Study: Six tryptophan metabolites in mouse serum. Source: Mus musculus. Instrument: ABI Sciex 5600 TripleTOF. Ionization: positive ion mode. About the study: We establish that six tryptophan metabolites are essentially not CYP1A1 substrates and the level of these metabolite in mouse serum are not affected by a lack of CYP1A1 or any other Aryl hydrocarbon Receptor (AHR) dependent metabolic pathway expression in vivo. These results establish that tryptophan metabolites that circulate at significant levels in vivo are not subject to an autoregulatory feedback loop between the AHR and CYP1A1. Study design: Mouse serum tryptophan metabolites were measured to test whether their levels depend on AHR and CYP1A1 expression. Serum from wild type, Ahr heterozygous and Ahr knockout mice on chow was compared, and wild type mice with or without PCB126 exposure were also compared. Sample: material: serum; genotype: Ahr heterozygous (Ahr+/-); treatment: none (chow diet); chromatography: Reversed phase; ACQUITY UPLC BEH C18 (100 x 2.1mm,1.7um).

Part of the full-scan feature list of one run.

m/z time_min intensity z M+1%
769.5882 17.14 1.0e3 - -
846.5847 17.14 8.0e2 - -
339.2877 17.14 7.6e2 - -
213.1096 17.14 6.7e2 - -
829.5684 17.14 4.4e2 - -
860.6064 17.18 1.3e3 - -
825.6269 17.18 1.2e3 - -
819.6086 17.22 1.3e3 - -
309.1326 17.22 1.1e3 - -
434.7679 17.22 9.3e2 - -
781.5936 17.22 7.4e2 - -
805.5771 17.27 1.4e3 - -
807.6288 17.27 5.8e2 - -
755.5711 17.31 1.7e3 - -
406.3369 17.31 1.6e3 2 71
785.0740 17.31 1.2e3 2 120
803.6141 17.31 1.0e3 - -
866.5303 17.31 9.4e2 - -
195.1028 17.31 7.4e2 - -
404.7907 17.31 7.1e2 - -
861.6082 17.31 4.9e2 - -
108.0813 17.31 3.7e2 - -
250.1785 17.31 3.4e2 - -
756.4769 17.35 1.6e3 - -
721.6001 17.35 1.4e3 - -
313.1454 17.35 1.3e3 - -
771.6056 17.35 1.3e3 - -
397.1842 17.35 1.1e3 - -
391.2812 17.35 7.4e2 - -
615.4962 17.35 6.6e2 - -
338.3415 17.40 9.2e2 - -
126.9616 17.40 8.9e2 - -
909.4944 17.40 7.8e2 - -
836.6607 17.40 6.0e2 - -
438.3781 17.40 2.9e2 - -
822.0943 17.44 1.2e3 2 97
627.5325 17.44 1.2e3 - -
716.4416 17.44 1.1e3 - -
420.2635 17.44 8.9e2 - -
890.5215 17.44 8.0e2 - -
686.4361 17.44 7.0e2 - -
405.2863 17.44 6.1e2 - -
848.6158 17.48 1.6e3 1 70
397.8324 17.48 1.6e3 - -
806.0728 17.48 1.6e3 - -
472.7248 17.48 6.6e2 - -
182.9618 17.48 5.0e2 - -
337.1638 17.53 1.5e3 - -
425.7818 17.53 1.1e3 - -
766.5308 17.53 8.1e2 - -
908.5270 17.53 3.9e2 - -
603.5302 17.57 1.6e3 - -
828.5667 17.57 1.6e3 - -
661.3113 17.57 1.6e3 - -
753.5586 17.57 1.4e3 - -
441.2031 17.57 7.3e2 - -
849.0558 17.57 4.7e2 - -
770.5921 17.61 1.7e3 - -
897.1083 17.61 1.6e3 - -
871.8715 17.61 1.5e3 - -
828.0758 17.61 1.5e3 - -
866.5293 17.61 8.4e2 - -
910.4968 17.61 8.1e2 - -
124.0863 17.61 7.5e2 - -
115.9624 17.61 3.4e2 - -
98.0001 17.61 3.3e2 - -
820.8749 17.66 1.3e3 - -
746.5588 17.66 1.1e3 - -
434.7677 17.66 9.2e2 - -
817.0492 17.66 8.9e2 - -
423.7649 17.66 7.1e2 - -
338.1715 17.66 6.7e2 - -
469.1872 17.66 5.6e2 - -
85.9399 17.66 3.7e2 - -
90.5057 17.66 3.6e2 - -
221.1512 17.70 9.6e2 - -
391.2891 17.70 7.3e2 - -
319.1610 17.74 1.3e3 - -
604.5339 17.74 1.1e3 - -
854.5432 17.74 7.7e2 - -
335.1254 17.74 3.5e2 - -
387.5787 17.74 2.3e2 - -
627.5330 17.79 1.4e3 - -
309.1283 17.79 1.2e3 - -
363.1741 17.79 1.0e3 - -
471.7219 17.79 8.0e2 - -
126.9593 17.79 7.7e2 - -
865.0202 17.79 4.6e2 - -
827.5575 17.83 1.6e3 - -
780.5801 17.83 1.3e3 - -
84.9941 17.83 5.6e2 - -
184.9852 17.83 3.4e2 - -
443.3296 17.87 1.3e3 - -
730.5707 17.87 1.2e3 - -
425.7801 17.87 1.1e3 - -
803.6259 17.87 3.4e2 - -
878.5674 17.92 1.5e3 - -
391.8299 17.92 4.6e2 - -
804.6339 17.96 8.4e2 - -
759.5631 17.96 7.1e2 - -
